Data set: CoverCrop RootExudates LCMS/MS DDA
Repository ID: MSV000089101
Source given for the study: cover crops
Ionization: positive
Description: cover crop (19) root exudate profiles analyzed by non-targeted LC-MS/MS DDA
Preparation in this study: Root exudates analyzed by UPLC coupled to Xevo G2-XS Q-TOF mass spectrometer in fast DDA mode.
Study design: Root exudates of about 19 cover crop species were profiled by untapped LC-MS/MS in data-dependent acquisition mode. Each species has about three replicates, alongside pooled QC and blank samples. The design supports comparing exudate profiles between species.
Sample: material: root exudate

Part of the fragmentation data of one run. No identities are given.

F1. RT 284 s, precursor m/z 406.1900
114.089:11, 149.023:18,
149.032:21, 229.037:13,
229.061:19, 307.161:17,
311.828:10, 365.194:100,
366.196:23, 385.774:14

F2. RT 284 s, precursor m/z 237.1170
92.969:8, 113.945:6,
139.111:7, 144.071:11,
150.970:8, 153.049:6,
156.082:100, 192.153:9,
196.127:7, 209.118:6

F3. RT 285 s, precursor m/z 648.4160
290.195:48, 309.016:35,
365.196:100, 384.943:34,
547.233:44, 550.205:74,
584.684:33, 604.228:36,
631.141:34, 642.856:34

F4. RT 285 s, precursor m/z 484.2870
121.107:41, 145.030:100,
153.145:33, 210.157:39,
270.220:27, 303.179:25,
346.702:29, 355.243:28,
392.192:62, 395.126:57

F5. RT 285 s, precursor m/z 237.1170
67.054:5, 81.064:5,
83.086:5, 92.971:20,
113.063:9, 123.095:12,
154.993:6, 156.080:100,
156.090:47, 159.860:5

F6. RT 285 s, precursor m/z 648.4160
181.118:24, 293.204:25,
359.659:28, 365.195:100,
405.251:27, 421.229:57,
454.256:64, 480.996:39,
501.262:25, 564.417:29

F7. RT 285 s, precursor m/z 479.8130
207.069:37, 209.117:31,
210.148:33, 324.197:32,
407.787:45, 407.803:100,
408.289:61, 416.803:42,
462.352:42, 475.788:37

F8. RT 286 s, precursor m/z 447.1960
114.094:100, 149.029:45,
263.152:33, 275.842:37,
343.272:39, 365.066:63,
404.199:34, 422.885:35,
423.733:39, 447.192:94

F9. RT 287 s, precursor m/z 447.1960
177.043:42, 194.132:49,
210.153:43, 217.093:61,
226.903:41, 343.082:67,
373.653:44, 375.252:100,
397.754:26, 401.248:35

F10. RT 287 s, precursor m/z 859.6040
622.120:3, 663.202:4,
686.097:3, 774.367:3,
815.178:2, 835.260:2,
836.278:3, 842.033:2,
847.573:4, 859.598:100

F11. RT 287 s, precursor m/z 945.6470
275.184:7, 380.287:6,
630.008:7, 708.285:10,
759.148:15, 759.319:6,
843.836:8, 918.692:7,
923.514:6, 945.659:100

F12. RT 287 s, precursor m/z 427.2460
100.114:94, 112.118:47,
127.074:43, 128.111:36,
289.172:36, 307.203:64,
333.211:100, 351.219:47,
353.205:42, 409.260:93

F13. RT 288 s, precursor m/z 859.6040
490.833:100, 518.177:48,
578.391:60, 636.202:92,
664.659:52, 691.157:48,
716.220:50, 800.342:48,
813.961:48, 827.679:52

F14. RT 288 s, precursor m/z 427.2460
117.060:42, 140.926:36,
227.175:36, 228.161:89,
231.093:42, 265.168:45,
333.205:39, 351.218:100,
391.260:43, 409.255:82

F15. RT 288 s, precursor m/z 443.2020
197.112:10, 217.114:17,
261.999:10, 277.137:11,
371.221:18, 385.183:100,
386.175:22, 425.199:13,
425.216:52, 426.238:17

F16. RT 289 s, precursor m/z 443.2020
70.070:12, 117.053:10,
173.123:21, 217.100:13,
321.689:10, 385.186:100,
399.235:10, 407.274:11,
425.220:72, 426.227:14

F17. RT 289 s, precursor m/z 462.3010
135.079:48, 210.148:83,
214.158:100, 220.197:53,
268.200:47, 310.177:71,
413.767:68, 439.372:98,
444.330:48, 448.314:81

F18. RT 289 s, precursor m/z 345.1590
109.100:48, 154.123:100,
172.133:81, 205.034:45,
215.058:50, 215.102:55,
217.103:68, 218.819:60,
227.181:50, 262.153:82

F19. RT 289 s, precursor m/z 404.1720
137.065:50, 193.053:53,
286.200:46, 289.086:47,
289.189:45, 293.115:48,
323.076:56, 323.121:93,
373.773:100, 387.180:76

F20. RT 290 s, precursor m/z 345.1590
112.115:73, 113.071:75,
121.067:34, 127.117:60,
141.976:48, 172.136:100,
175.964:34, 187.905:56,
196.139:51, 229.103:43

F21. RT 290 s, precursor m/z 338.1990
83.082:17, 109.059:12,
112.113:91, 123.087:14,
169.085:100, 184.139:12,
193.081:13, 227.124:14,
265.150:13, 303.073:17

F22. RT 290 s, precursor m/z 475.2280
220.198:65, 256.169:57,
275.092:48, 305.158:97,
332.131:81, 363.072:48,
372.262:57, 424.166:100,
435.104:52, 466.723:76

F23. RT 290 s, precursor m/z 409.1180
112.106:85, 112.112:75,
114.095:64, 135.019:100,
163.094:75, 281.696:64,
301.775:64, 328.192:91,
339.267:61, 392.209:100

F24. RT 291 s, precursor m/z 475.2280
112.118:29, 174.032:27,
196.181:34, 233.127:26,
306.165:21, 372.181:23,
381.134:38, 412.284:27,
427.295:27, 475.222:100

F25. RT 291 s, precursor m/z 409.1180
112.117:100, 125.099:41,
223.073:43, 243.129:73,
262.183:43, 317.171:60,
324.189:47, 391.308:66,
392.244:47, 409.123:96

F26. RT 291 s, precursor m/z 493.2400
224.805:56, 311.248:56,
316.103:54, 331.666:96,
380.224:100, 394.297:57,
407.049:43, 459.237:42,
464.334:43, 475.290:51

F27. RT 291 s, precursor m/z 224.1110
93.984:59, 96.940:46,
97.967:100, 97.973:71,
100.941:30, 101.953:30,
124.895:72, 141.957:43,
182.964:36, 196.112:45

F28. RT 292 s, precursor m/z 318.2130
193.032:14, 200.109:18,
200.148:100, 201.104:19,
218.153:18, 223.159:16,
261.113:27, 282.219:14,
283.226:21, 301.142:13

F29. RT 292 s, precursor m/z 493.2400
112.109:20, 224.043:23,
236.095:20, 253.125:16,
339.937:32, 373.182:23,
394.265:15, 396.056:18,
429.271:18, 493.245:100

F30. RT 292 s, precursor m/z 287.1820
96.044:5, 123.057:22,
130.890:3, 162.125:5,
162.136:10, 184.934:4,
205.135:100, 206.140:9,
206.154:9, 242.160:5

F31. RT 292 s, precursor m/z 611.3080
269.049:30, 307.150:33,
349.171:45, 401.081:100,
434.925:82, 473.210:29,
489.674:60, 504.712:42,
524.880:41, 588.874:33

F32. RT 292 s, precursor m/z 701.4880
454.125:3, 454.406:3,
537.509:3, 554.468:2,
587.290:2, 593.328:4,
641.604:5, 655.153:3,
666.102:2, 701.497:100

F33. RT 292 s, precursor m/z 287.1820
116.063:6, 123.054:11,
123.059:36, 123.068:7,
205.134:100, 205.148:28,
206.132:6, 227.090:8,
247.128:6, 270.188:6

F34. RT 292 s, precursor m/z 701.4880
221.050:3, 229.042:2,
274.071:3, 365.195:3,
375.191:4, 511.180:3,
577.194:3, 578.267:3,
604.927:4, 701.498:100

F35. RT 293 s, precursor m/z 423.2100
243.073:44, 295.038:36,
321.180:35, 331.286:58,
365.196:100, 380.663:35,
387.218:60, 405.219:40,
405.234:76, 406.179:47

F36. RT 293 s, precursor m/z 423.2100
115.094:32, 234.112:43,
261.094:37, 289.143:28,
296.185:31, 347.191:29,
364.126:39, 364.231:45,
365.195:100, 407.164:26

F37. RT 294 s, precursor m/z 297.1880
100.116:25, 126.130:48,
142.123:31, 142.133:21,
156.102:48, 156.111:23,
169.135:100, 198.154:31,
215.140:80, 251.218:46

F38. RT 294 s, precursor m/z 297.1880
83.089:13, 100.116:14,
115.051:18, 142.121:25,
142.127:25, 156.101:35,
169.135:100, 170.139:14,
215.143:53, 251.214:25

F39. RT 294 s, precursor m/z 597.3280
95.088:41, 318.246:42,
378.051:77, 378.322:61,
415.017:41, 482.363:100,
500.302:61, 506.981:41,
566.737:41, 589.343:46

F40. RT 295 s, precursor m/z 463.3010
140.114:46, 171.118:56,
190.122:40, 205.125:42,
226.214:42, 351.093:85,
364.127:57, 384.089:46,
405.207:77, 446.288:100

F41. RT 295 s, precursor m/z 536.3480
336.260:53, 392.822:48,
398.787:31, 399.282:34,
407.796:100, 416.315:33,
464.332:76, 464.832:80,
464.860:35, 473.353:31

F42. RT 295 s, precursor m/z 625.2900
120.835:72, 322.150:70,
329.199:59, 351.709:76,
388.741:61, 453.327:85,
459.084:67, 485.030:67,
593.385:65, 604.863:100

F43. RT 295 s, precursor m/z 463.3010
226.183:56, 251.116:64,
275.145:100, 276.108:100,
300.052:58, 334.839:53,
382.197:69, 405.221:76,
433.731:56, 458.291:55

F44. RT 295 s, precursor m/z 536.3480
114.096:85, 240.074:49,
293.965:54, 392.288:49,
407.791:68, 464.316:87,
464.336:100, 465.346:68,
472.838:50, 497.232:65

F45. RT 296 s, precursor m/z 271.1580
91.059:100, 100.034:50,
143.090:38, 184.170:38,
189.119:47, 212.075:41,
213.193:39, 225.009:50,
236.143:41, 254.156:36

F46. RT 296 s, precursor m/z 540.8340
84.909:55, 133.087:74,
230.201:68, 264.203:68,
272.175:100, 384.198:59,
384.212:60, 397.343:72,
441.802:62, 460.331:66

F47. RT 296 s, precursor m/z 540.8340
133.086:49, 241.111:44,
268.884:47, 291.077:46,
363.416:79, 372.201:65,
404.311:100, 410.819:49,
482.281:50, 509.796:93

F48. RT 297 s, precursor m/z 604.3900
112.115:80, 157.091:49,
251.092:48, 263.134:42,
307.159:39, 319.206:58,
354.049:39, 399.259:100,
471.979:46, 547.866:42

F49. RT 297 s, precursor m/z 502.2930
195.080:42, 233.169:40,
246.111:55, 342.136:43,
385.944:43, 417.218:53,
428.242:40, 481.696:58,
485.236:42, 502.291:100

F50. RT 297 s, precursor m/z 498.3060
112.113:38, 210.156:27,
270.200:58, 273.047:24,
316.257:32, 367.212:38,
481.140:30, 481.289:38,
483.333:28, 498.308:100

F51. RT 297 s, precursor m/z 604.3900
213.133:42, 283.076:69,
439.204:44, 471.744:100,
499.399:71, 500.058:42,
504.195:58, 523.683:42,
535.135:40, 546.288:45

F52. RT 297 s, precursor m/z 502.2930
240.132:100, 293.168:39,
316.221:88, 317.736:44,
319.161:49, 372.255:43,
395.998:55, 402.993:40,
435.270:46, 481.316:45

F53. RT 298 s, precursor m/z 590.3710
280.214:98, 295.094:59,
307.143:61, 312.196:83,
321.083:100, 342.662:69,
446.337:56, 479.694:53,
558.857:61, 568.899:64

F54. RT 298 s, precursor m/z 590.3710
99.053:54, 128.081:51,
240.194:56, 245.180:53,
294.065:50, 307.119:70,
370.179:56, 402.327:54,
464.297:63, 559.295:100

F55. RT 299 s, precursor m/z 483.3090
204.993:97, 228.161:100,
237.152:85, 264.024:51,
331.220:50, 355.195:57,
379.024:54, 387.188:50,
391.140:50, 448.295:62

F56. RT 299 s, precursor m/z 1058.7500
643.250:18, 716.992:17,
832.152:15, 911.641:34,
962.712:15, 1002.257:15,
1004.572:15, 1019.667:12,
1020.947:14, 1058.745:100

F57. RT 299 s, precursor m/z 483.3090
114.090:79, 198.193:59,
227.177:54, 297.146:98,
317.057:90, 320.052:57,
336.652:84, 343.188:79,
353.239:62, 483.303:100

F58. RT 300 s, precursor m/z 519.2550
128.067:64, 185.087:98,
210.147:100, 309.228:73,
324.764:97, 337.232:70,
374.253:73, 378.216:71,
448.778:98, 510.728:98

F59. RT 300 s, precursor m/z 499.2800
114.093:62, 210.159:100,
228.159:59, 332.082:70,
369.245:58, 449.281:89,
449.297:70, 482.274:62,
483.245:65, 499.277:98

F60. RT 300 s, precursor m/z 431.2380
85.045:89, 103.057:68,
114.089:56, 179.022:58,
211.064:58, 241.126:69,
295.202:85, 319.227:53,
333.772:100, 339.285:60

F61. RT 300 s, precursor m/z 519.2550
114.090:100, 147.078:39,
218.171:34, 296.187:34,
341.262:39, 345.143:72,
358.209:50, 381.797:50,
390.308:36, 506.831:36

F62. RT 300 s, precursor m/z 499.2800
114.099:75, 270.711:55,
282.232:70, 306.174:82,
353.101:57, 355.259:57,
359.903:59, 364.123:77,
385.196:71, 482.322:100

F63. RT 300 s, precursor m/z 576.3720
133.083:100, 265.222:57,
412.959:49, 432.712:49,
466.234:76, 511.370:97,
545.799:66, 554.361:71,
554.887:63, 568.798:94

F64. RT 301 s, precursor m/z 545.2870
213.089:6, 281.116:7,
339.197:7, 379.866:5,
408.657:6, 451.204:9,
502.252:6, 524.902:8,
527.246:6, 545.280:100

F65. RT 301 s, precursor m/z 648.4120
303.171:7, 307.151:23,
454.200:9, 552.286:41,
562.384:15, 577.940:15,
592.417:9, 603.934:23,
607.332:7, 648.418:100

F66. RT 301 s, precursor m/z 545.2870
89.059:4, 133.083:4,
148.074:4, 267.165:6,
326.705:4, 399.999:4,
414.215:5, 472.824:5,
527.257:4, 545.287:100

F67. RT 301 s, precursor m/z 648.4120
127.081:24, 133.087:23,
307.145:34, 307.157:62,
365.196:48, 592.931:24,
605.301:41, 622.358:37,
643.844:23, 648.414:100

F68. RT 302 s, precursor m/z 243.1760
79.991:11, 88.113:20,
93.986:46, 93.992:40,
93.996:17, 114.092:100,
115.096:13, 143.092:11,
144.081:12, 161.115:11

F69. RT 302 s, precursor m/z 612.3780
130.051:64, 209.090:51,
287.120:37, 342.103:33,
350.990:43, 387.109:47,
434.261:37, 467.998:55,
555.667:69, 560.721:100

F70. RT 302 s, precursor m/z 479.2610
112.113:41, 114.087:41,
207.069:45, 279.201:100,
309.706:41, 335.744:59,
335.773:43, 408.309:53,
436.315:39, 462.352:47

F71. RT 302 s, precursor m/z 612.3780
217.108:83, 269.136:53,
327.127:53, 365.185:100,
407.710:97, 429.245:59,
491.100:57, 494.272:59,
566.191:66, 590.893:72

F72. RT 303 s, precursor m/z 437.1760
189.043:84, 233.071:36,
237.083:42, 289.151:42,
349.218:34, 370.174:58,
371.179:100, 392.190:89,
414.194:39, 420.288:37

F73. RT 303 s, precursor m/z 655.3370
231.107:79, 365.191:81,
533.899:100, 539.001:72,
545.349:65, 596.557:39,
619.377:78, 638.299:88,
642.970:62, 646.788:87

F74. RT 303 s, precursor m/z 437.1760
114.089:93, 148.081:80,
221.100:80, 238.082:98,
276.867:88, 307.146:83,
323.241:95, 370.174:100,
377.203:76, 437.176:95

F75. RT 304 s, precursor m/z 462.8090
114.090:100, 167.994:38,
182.153:38, 184.153:45,
192.112:55, 210.147:45,
225.053:55, 263.028:38,
403.313:38, 436.323:40

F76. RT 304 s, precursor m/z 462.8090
114.093:48, 150.022:32,
207.067:75, 228.158:33,
263.022:34, 264.073:49,
268.217:54, 276.743:49,
324.765:100, 418.036:59

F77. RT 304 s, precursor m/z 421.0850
149.025:21, 171.007:17,
207.065:45, 207.078:7,
215.051:4, 229.047:100,
230.057:4, 305.105:4

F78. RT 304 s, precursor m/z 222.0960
79.993:26, 93.989:100,
120.995:18, 122.976:16,
135.972:18, 165.077:18,
199.055:24, 206.103:37,
207.106:52, 220.121:26

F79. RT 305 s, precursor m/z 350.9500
100.111:25, 114.093:100,
126.095:16, 153.047:13,
155.127:14, 181.066:15,
233.123:23, 311.184:20,
315.070:16, 333.216:17

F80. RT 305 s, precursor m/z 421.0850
149.025:24, 171.009:11,
207.066:49, 229.047:100,
230.055:3

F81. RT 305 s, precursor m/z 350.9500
114.091:70, 114.098:100,
118.076:43, 118.927:36,
155.140:52, 196.170:35,
285.241:35, 311.184:84,
311.198:61, 322.252:36

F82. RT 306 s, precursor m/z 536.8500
210.154:31, 295.207:39,
392.280:32, 407.794:100,
408.287:77, 408.784:87,
464.327:59, 464.820:76,
464.846:29, 500.885:39

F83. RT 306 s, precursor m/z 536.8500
114.090:30, 140.078:22,
351.251:22, 392.301:20,
399.285:20, 408.287:22,
408.787:36, 464.828:100,
465.328:26, 506.366:22

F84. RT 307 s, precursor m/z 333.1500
160.992:52, 204.978:44,
204.987:100, 205.986:70,
210.999:40, 217.002:48,
224.163:44, 226.064:52,
245.169:85, 251.131:45

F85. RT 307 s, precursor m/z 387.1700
84.076:55, 143.082:100,
164.100:59, 226.150:59,
272.165:53, 289.124:59,
305.877:54, 310.136:46,
351.219:47, 370.260:77

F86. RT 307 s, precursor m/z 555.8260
112.116:100, 320.727:70,
335.070:58, 365.005:65,
375.754:74, 400.252:61,
441.220:77, 484.759:67,
521.566:62, 544.013:67

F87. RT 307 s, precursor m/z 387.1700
85.046:97, 130.090:100,
179.029:49, 212.168:62,
231.124:51, 257.053:63,
289.130:64, 305.188:51,
329.152:62, 387.165:50

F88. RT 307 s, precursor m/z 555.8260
235.012:100, 363.199:52,
383.158:52, 392.988:50,
456.270:48, 490.294:71,
497.165:94, 499.254:88,
499.269:61, 510.047:58

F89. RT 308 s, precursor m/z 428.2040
114.096:60, 114.102:79,
166.130:100, 210.151:80,
244.207:76, 266.207:53,
296.230:42, 326.253:50,
360.133:43, 392.322:46

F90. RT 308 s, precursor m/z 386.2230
112.077:21, 130.087:79,
130.097:26, 137.060:18,
194.154:12, 212.166:100,
272.178:15, 272.189:45,
304.175:23, 304.195:11

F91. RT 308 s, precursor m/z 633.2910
311.185:48, 317.057:56,
412.079:51, 456.862:66,
488.109:43, 510.922:45,
544.288:63, 547.515:100,
594.725:45, 618.935:42

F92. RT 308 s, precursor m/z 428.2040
103.014:40, 112.078:42,
140.072:39, 210.152:100,
265.241:36, 267.216:41,
367.285:87, 389.235:42,
410.254:37, 410.326:71

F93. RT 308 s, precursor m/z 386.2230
130.087:100, 137.060:10,
155.071:9, 190.110:13,
212.159:29, 212.168:99,
272.180:17, 272.198:11,
288.173:16, 304.181:22

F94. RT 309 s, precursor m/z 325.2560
131.094:8, 133.105:6,
144.076:4, 208.172:100,
209.176:13, 225.194:6,
225.208:4, 226.184:44,
243.210:19, 279.127:5

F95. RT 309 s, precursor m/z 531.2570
149.030:35, 213.167:70,
291.033:35, 347.893:56,
407.807:100, 422.001:41,
458.828:33, 473.248:36,
481.332:32, 514.273:44

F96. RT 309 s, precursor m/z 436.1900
149.025:93, 183.115:43,
207.069:100, 228.149:42,
262.151:61, 291.022:49,
306.108:41, 318.119:44,
376.256:41, 419.057:47

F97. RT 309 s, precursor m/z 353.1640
123.044:97, 162.081:66,
179.108:88, 181.082:100,
182.158:40, 189.056:41,
223.101:52, 226.205:42,
281.142:73, 296.151:99

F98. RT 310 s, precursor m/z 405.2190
307.154:3, 347.184:11,
365.196:100

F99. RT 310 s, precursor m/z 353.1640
83.084:27, 123.083:49,
155.120:28, 169.047:42,
181.089:100, 235.126:33,
261.156:30, 295.151:40,
296.149:89, 297.162:47

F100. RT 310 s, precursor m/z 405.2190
307.155:3, 347.189:7,
365.193:100, 387.183:4
